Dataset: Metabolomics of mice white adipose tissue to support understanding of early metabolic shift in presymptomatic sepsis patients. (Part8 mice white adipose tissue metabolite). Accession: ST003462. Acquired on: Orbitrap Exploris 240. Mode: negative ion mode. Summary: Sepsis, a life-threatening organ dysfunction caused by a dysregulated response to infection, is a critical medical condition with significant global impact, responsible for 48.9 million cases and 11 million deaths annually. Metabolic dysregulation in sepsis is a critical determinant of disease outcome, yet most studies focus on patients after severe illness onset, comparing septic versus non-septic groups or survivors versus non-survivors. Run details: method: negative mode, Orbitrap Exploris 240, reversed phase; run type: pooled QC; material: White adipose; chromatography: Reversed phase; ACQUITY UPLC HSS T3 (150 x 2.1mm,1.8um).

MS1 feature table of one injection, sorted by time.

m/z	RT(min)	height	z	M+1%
228.897	10.84	4.2e4	-	-
146.884	10.84	3.4e4	-	-
223.901	10.85	1.4e5	-	-
557.337	10.85	5.7e4	-	-
312.837	10.85	5.3e4	-	-
174.926	10.85	5.1e4	-	-
127.942	10.85	5.1e4	-	-
142.929	10.85	3.6e4	-	-
263.866	10.86	4.5e4	-	-
224.909	10.86	4.0e4	-	-
118.993	10.86	3.9e4	-	-
314.848	10.86	3.5e4	-	-
464.164	10.88	4.3e4	-	-
673.742	10.88	3.8e4	-	-
175.961	10.89	6.2e4	-	-
541.824	10.89	4.8e4	-	-
89.941	10.89	3.6e4	-	-
454.135	10.89	3.2e4	-	-
450.842	10.90	3.2e4	-	-
219.951	10.91	1.1e5	-	-
519.778	10.91	4.6e4	-	-
114.949	10.91	3.9e4	-	-
398.887	10.91	3.5e4	-	-
262.859	10.91	3.4e4	-	-
173.876	10.91	3.4e4	-	-
208.977	10.91	3.2e4	-	-
102.934	10.92	7.5e4	-	-
132.923	10.92	3.7e4	-	-
294.954	10.93	5.0e4	-	-
417.849	10.93	3.6e4	-	-
384.874	10.94	4.3e4	-	-
348.839	10.94	3.6e4	-	-
147.942	10.94	3.5e4	-	-
308.864	10.94	3.4e4	-	-
601.363	10.95	6.0e4	-	-
515.823	10.95	5.9e4	-	-
500.785	10.95	4.9e4	-	-
766.695	10.95	4.4e4	-	-
496.790	10.95	4.3e4	-	-
156.895	10.95	4.1e4	-	-
256.868	10.96	4.4e4	-	-
426.828	10.96	3.8e4	-	-
244.884	10.96	3.4e4	-	-
117.000	10.96	3.2e4	-	-
165.844	10.97	3.5e4	-	-
130.984	10.98	3.3e4	-	-
251.915	11.00	3.7e4	-	-
214.880	11.00	3.7e4	-	-
236.920	11.00	3.2e4	-	-
219.951	11.02	1.2e5	-	-
142.929	11.02	4.0e4	-	-
188.888	11.03	4.6e4	-	-
250.884	11.04	5.0e4	-	-
101.981	11.04	4.2e4	-	-
237.873	11.04	4.1e4	-	-
181.907	11.04	3.6e4	-	-
289.895	11.05	5.3e4	-	-
271.228	11.05	4.5e4	-	-
141.936	11.05	3.3e4	-	-
464.803	11.06	4.4e4	-	-
308.864	11.06	3.9e4	-	-
182.902	11.06	3.5e4	-	-
566.347	11.07	8.8e4	-	-
362.941	11.07	4.4e4	-	-
355.849	11.08	3.8e4	-	-
218.952	11.08	3.8e4	-	-
319.890	11.08	3.8e4	-	-
102.934	11.09	6.6e4	-	-
300.953	11.09	5.0e4	-	-
407.879	11.09	3.7e4	-	-
778.711	11.09	3.6e4	-	-
466.796	11.09	3.4e4	-	-
588.820	11.09	3.3e4	-	-
394.817	11.09	3.2e4	-	-
238.858	11.11	4.3e4	-	-
214.880	11.11	3.5e4	-	-
790.695	11.11	3.4e4	-	-
302.874	11.12	4.1e4	-	-
325.907	11.12	3.8e4	-	-
191.928	11.12	3.4e4	-	-
204.018	11.13	5.2e4	-	-
507.876	11.13	4.0e4	-	-
187.098	11.13	3.5e4	-	-
744.784	11.13	3.5e4	-	-
214.926	11.13	3.4e4	-	-
550.800	11.13	3.2e4	-	-
270.971	11.14	4.8e4	-	-
293.179	11.14	4.2e4	-	-
756.740	11.14	3.4e4	-	-
437.814	11.14	3.3e4	-	-
535.807	11.14	3.3e4	-	-
102.933	11.15	8.7e4	-	-
212.921	11.15	5.3e4	-	-
462.878	11.17	8.5e4	-	-
248.922	11.17	4.3e4	-	-
132.923	11.17	4.3e4	-	-
131.944	11.18	3.9e4	-	-
156.895	11.18	3.5e4	-	-
162.933	11.18	3.4e4	-	-
452.923	11.18	3.3e4	-	-
114.949	11.18	3.3e4	-	-
206.855	11.19	5.1e4	-	-
320.834	11.19	3.5e4	-	-
191.946	11.19	3.4e4	-	-
102.934	11.20	8.8e4	-	-
474.781	11.20	4.1e4	-	-
617.768	11.21	4.3e4	-	-
173.876	11.21	3.9e4	-	-
119.033	11.21	3.9e4	-	-
117.000	11.21	3.7e4	-	-
463.890	11.21	3.6e4	-	-
216.870	11.21	3.3e4	-	-
146.884	11.21	3.3e4	-	-
147.935	11.23	3.3e4	-	-
327.906	11.23	3.3e4	-	-
654.806	11.24	4.7e4	-	-
219.950	11.25	1.0e5	-	-
324.908	11.25	4.2e4	-	-
766.696	11.25	3.7e4	-	-
690.749	11.26	3.7e4	-	-
159.008	11.26	3.7e4	-	-
178.904	11.26	3.6e4	-	-
175.962	11.27	5.6e4	-	-
417.848	11.27	4.3e4	-	-
223.951	11.27	3.8e4	-	-
606.788	11.27	3.4e4	-	-
154.974	11.27	3.3e4	-	-
488.778	11.27	3.2e4	-	-
223.901	11.28	1.3e5	-	-
260.917	11.28	5.5e4	-	-
89.941	11.28	3.7e4	-	-
778.712	11.28	3.4e4	-	-
365.884	11.29	3.9e4	-	-
630.765	11.29	3.3e4	-	-
171.947	11.29	3.3e4	-	-
219.951	11.30	1.1e5	-	-
318.798	11.30	4.7e4	-	-
157.863	11.30	3.8e4	-	-
290.890	11.30	3.7e4	-	-
363.882	11.30	3.4e4	-	-
121.905	11.31	5.0e4	-	-
673.742	11.31	4.1e4	-	-
128.871	11.31	3.8e4	-	-
244.884	11.31	3.3e4	-	-
793.690	11.32	5.3e4	-	-
263.866	11.32	3.9e4	-	-
394.818	11.32	3.4e4	-	-
208.977	11.32	3.2e4	-	-
598.854	11.33	4.0e4	-	-
181.907	11.33	3.9e4	-	-
141.936	11.33	3.8e4	-	-
617.767	11.33	3.7e4	-	-
127.942	11.35	4.8e4	-	-
83.931	11.35	4.3e4	-	-
256.868	11.35	3.7e4	-	-
209.919	11.35	3.5e4	-	-
142.929	11.35	3.3e4	-	-
200.859	11.36	8.5e4	-	-
241.914	11.36	6.6e4	-	-
198.932	11.36	5.1e4	-	-
145.934	11.36	4.2e4	-	-
284.877	11.36	3.5e4	-	-
305.870	11.37	4.1e4	-	-
608.735	11.37	4.1e4	-	-
355.850	11.37	3.6e4	-	-
350.858	11.37	3.4e4	-	-
321.872	11.38	3.9e4	-	-
166.994	11.38	3.5e4	-	-
102.934	11.39	7.6e4	-	-
462.878	11.39	6.7e4	-	-
271.874	11.39	3.9e4	-	-
679.705	11.39	3.7e4	-	-
348.839	11.39	3.3e4	-	-
426.103	11.39	3.3e4	-	-
214.880	11.39	3.2e4	-	-
266.896	11.40	4.0e4	-	-
678.797	11.40	3.6e4	-	-
170.833	11.40	3.5e4	-	-
288.936	11.41	4.7e4	-	-
624.707	11.41	3.9e4	-	-
488.778	11.42	3.7e4	-	-
598.779	11.42	3.3e4	-	-
327.906	11.42	3.2e4	-	-
102.933	11.43	8.1e4	-	-
602.766	11.43	3.6e4	-	-
199.887	11.43	3.6e4	-	-
579.812	11.43	3.4e4	-	-
384.874	11.43	3.4e4	-	-
178.961	11.45	3.4e4	-	-
417.849	11.46	3.5e4	-	-
130.984	11.46	3.3e4	-	-
300.953	11.47	4.0e4	-	-
507.876	11.47	4.0e4	-	-
414.851	11.47	3.5e4	-	-
206.855	11.47	3.4e4	-	-
102.934	11.48	9.7e4	-	-
778.711	11.48	3.3e4	-	-
597.790	11.49	3.2e4	-	-
219.951	11.50	1.1e5	-	-
175.961	11.50	5.3e4	-	-
480.811	11.50	5.0e4	-	-
342.854	11.50	4.7e4	-	-
468.816	11.50	4.2e4	-	-
147.942	11.50	4.1e4	-	-
173.876	11.50	4.0e4	-	-
553.876	11.50	3.8e4	-	-
187.097	11.50	3.7e4	-	-
134.047	11.50	3.6e4	-	-
251.915	11.50	3.4e4	-	-
538.801	11.50	3.4e4	-	-
748.724	11.50	3.3e4	-	-
519.778	11.51	5.0e4	-	-
312.836	11.52	5.8e4	-	-
306.908	11.52	4.0e4	-	-
330.899	11.52	3.7e4	-	-
309.857	11.53	5.8e4	-	-
259.872	11.53	4.1e4	-	-
237.873	11.53	3.6e4	-	-
176.949	11.53	3.4e4	-	-
237.959	11.53	3.3e4	-	-
102.933	11.54	7.4e4	-	-
319.890	11.55	4.1e4	-	-
860.678	11.55	4.0e4	-	-
262.858	11.55	3.9e4	-	-
576.862	11.57	4.1e4	-	-
184.890	11.57	3.9e4	-	-
344.864	11.57	3.2e4	-	-
223.902	11.58	1.4e5	-	-
462.878	11.58	5.8e4	-	-
271.228	11.58	5.6e4	-	-
218.952	11.58	3.9e4	-	-
790.696	11.58	3.8e4	-	-
123.911	11.58	3.5e4	-	-
118.993	11.58	3.5e4	-	-
488.778	11.58	3.2e4	-	-
102.934	11.59	8.3e4	-	-
162.933	11.59	4.2e4	-	-
186.934	11.59	3.9e4	-	-
451.808	11.59	3.7e4	-	-
224.909	11.61	3.7e4	-	-
216.870	11.61	3.7e4	-	-
530.791	11.62	3.6e4	-	-
417.849	11.62	3.6e4	-	-
219.950	11.63	1.0e5	-	-
187.889	11.63	4.5e4	-	-
306.908	11.63	3.3e4	-	-
404.954	11.64	3.2e4	-	-
539.826	11.64	3.2e4	-	-
238.858	11.65	3.6e4	-	-
193.997	11.65	3.3e4	-	-
230.905	11.68	3.4e4	-	-
241.914	11.69	7.9e4	-	-
173.876	11.69	4.4e4	-	-
285.853	11.69	4.2e4	-	-
454.135	11.69	4.0e4	-	-
127.942	11.69	3.9e4	-	-
146.884	11.69	3.7e4	-	-
496.790	11.70	4.5e4	-	-
228.897	11.70	3.5e4	-	-
251.915	11.71	4.2e4	-	-
474.781	11.71	4.2e4	-	-
372.900	11.71	3.4e4	-	-
340.203	11.71	3.2e4	-	-
517.779	11.72	5.0e4	-	-
204.897	11.72	4.4e4	-	-
597.789	11.72	3.4e4	-	-
608.735	11.73	3.4e4	-	-
346.864	11.74	4.9e4	-	-
682.056	11.74	4.1e4	-	-
670.029	11.75	6.6e4	-	-
325.907	11.75	4.2e4	-	-
355.849	11.75	3.8e4	-	-
690.749	11.75	3.3e4	-	-
680.058	11.76	1.2e5	-	-
174.926	11.76	4.1e4	-	-
541.824	11.77	4.1e4	-	-
206.855	11.77	3.5e4	-	-
318.891	11.77	3.2e4	-	-
129.867	11.79	1.8e5	-	-
114.949	11.79	4.1e4	-	-
134.988	11.79	3.7e4	-	-
308.864	11.80	4.4e4	-	-
209.919	11.80	3.5e4	-	-
407.879	11.82	3.3e4	-	-
276.896	11.82	3.3e4	-	-
219.951	11.83	1.1e5	-	-
384.935	11.83	4.3e4	-	-
102.934	11.84	6.7e4	-	-
672.780	11.84	4.5e4	-	-
248.922	11.84	4.3e4	-	-
518.831	11.84	3.9e4	-	-
624.708	11.84	3.3e4	-	-
324.908	11.85	3.2e4	-	-
136.906	11.87	4.5e4	-	-
178.961	11.87	4.4e4	-	-
219.950	11.88	1.1e5	-	-
294.880	11.88	4.8e4	-	-
538.827	11.88	4.0e4	-	-
250.884	11.88	3.7e4	-	-
102.934	11.89	9.6e4	-	-
330.826	11.89	3.2e4	-	-
617.767	11.91	4.8e4	-	-
463.890	11.91	4.5e4	-	-
305.870	11.91	3.3e4	-	-
598.854	11.91	3.3e4	-	-
181.908	11.92	4.4e4	-	-
778.711	11.92	4.1e4	-	-
325.907	11.92	4.0e4	-	-
214.880	11.92	3.8e4	-	-
266.896	11.92	3.7e4	-	-
414.851	11.93	3.8e4	-	-
535.807	11.94	3.7e4	-	-
288.937	11.94	3.5e4	-	-
398.887	11.94	3.5e4	-	-
219.951	11.95	9.4e4	-	-
162.934	11.95	3.8e4	-	-
306.859	11.95	3.2e4	-	-
246.908	11.95	3.2e4	-	-
437.814	11.96	3.8e4	-	-
538.802	11.96	3.6e4	-	-
462.877	11.97	6.9e4	-	-
517.780	11.97	4.0e4	-	-
308.864	11.97	4.0e4	-	-
123.911	11.97	3.2e4	-	-
544.819	11.98	4.9e4	-	-
372.901	11.98	3.9e4	-	-
522.776	11.98	3.6e4	-	-
238.858	11.98	3.4e4	-	-
219.951	11.99	8.0e4	-	-
407.879	11.99	3.3e4	-	-
253.965	11.99	3.2e4	-	-
667.703	12.00	3.4e4	-	-
154.974	12.00	3.2e4	-	-
219.951	12.03	1.2e5	-	-
200.859	12.03	9.9e4	-	-
356.130	12.03	7.3e4	-	-
212.921	12.03	6.3e4	-	-
312.836	12.03	5.6e4	-	-
142.929	12.03	5.0e4	-	-
174.926	12.03	4.8e4	-	-
489.826	12.03	4.7e4	-	-
127.942	12.03	4.6e4	-	-
597.790	12.03	3.9e4	-	-
221.954	12.03	3.7e4	-	-
199.851	12.03	3.6e4	-	-
83.931	12.03	3.5e4	-	-
328.891	12.03	3.5e4	-	-
134.988	12.03	3.3e4	-	-
174.952	12.03	3.3e4	-	-
790.696	12.04	3.8e4	-	-
209.918	12.04	3.5e4	-	-
138.899	12.04	3.2e4	-	-
251.938	12.05	4.4e4	-	-
223.951	12.05	4.2e4	-	-
203.074	12.05	3.9e4	-	-
159.008	12.05	3.6e4	-	-
417.849	12.05	3.6e4	-	-
156.895	12.05	3.2e4	-	-
199.887	12.06	4.6e4	-	-
357.922	12.06	4.4e4	-	-
262.858	12.06	3.5e4	-	-
616.768	12.07	4.0e4	-	-
186.934	12.07	3.6e4	-	-
102.934	12.08	7.7e4	-	-
679.705	12.08	3.5e4	-	-
100.953	12.08	3.5e4	-	-
321.872	12.08	3.5e4	-	-
187.097	12.09	3.3e4	-	-
204.974	12.09	3.3e4	-	-
223.902	12.11	1.4e5	-	-
325.907	12.11	3.3e4	-	-
539.826	12.11	3.2e4	-	-
102.934	12.12	7.8e4	-	-
101.981	12.12	3.8e4	-	-
220.945	12.12	3.3e4	-	-
276.874	12.14	5.1e4	-	-
541.824	12.14	4.8e4	-	-
176.949	12.14	4.7e4	-	-
384.874	12.14	4.2e4	-	-
147.942	12.14	3.9e4	-	-
235.827	12.14	3.3e4	-	-
515.823	12.15	4.7e4	-	-
418.846	12.15	4.4e4	-	-
748.723	12.15	4.3e4	-	-
165.844	12.15	3.5e4	-	-
182.902	12.16	5.0e4	-	-
384.935	12.16	3.9e4	-	-
181.907	12.16	3.7e4	-	-
178.961	12.16	3.4e4	-	-
198.932	12.17	4.4e4	-	-
214.880	12.17	3.3e4	-	-
426.103	12.18	3.8e4	-	-
189.940	12.18	3.7e4	-	-
147.947	12.18	3.6e4	-	-
201.867	12.18	3.4e4	-	-
221.842	12.18	3.4e4	-	-
538.801	12.19	3.5e4	-	-
131.944	12.20	3.6e4	-	-
262.858	12.20	3.5e4	-	-
417.848	12.20	3.2e4	-	-
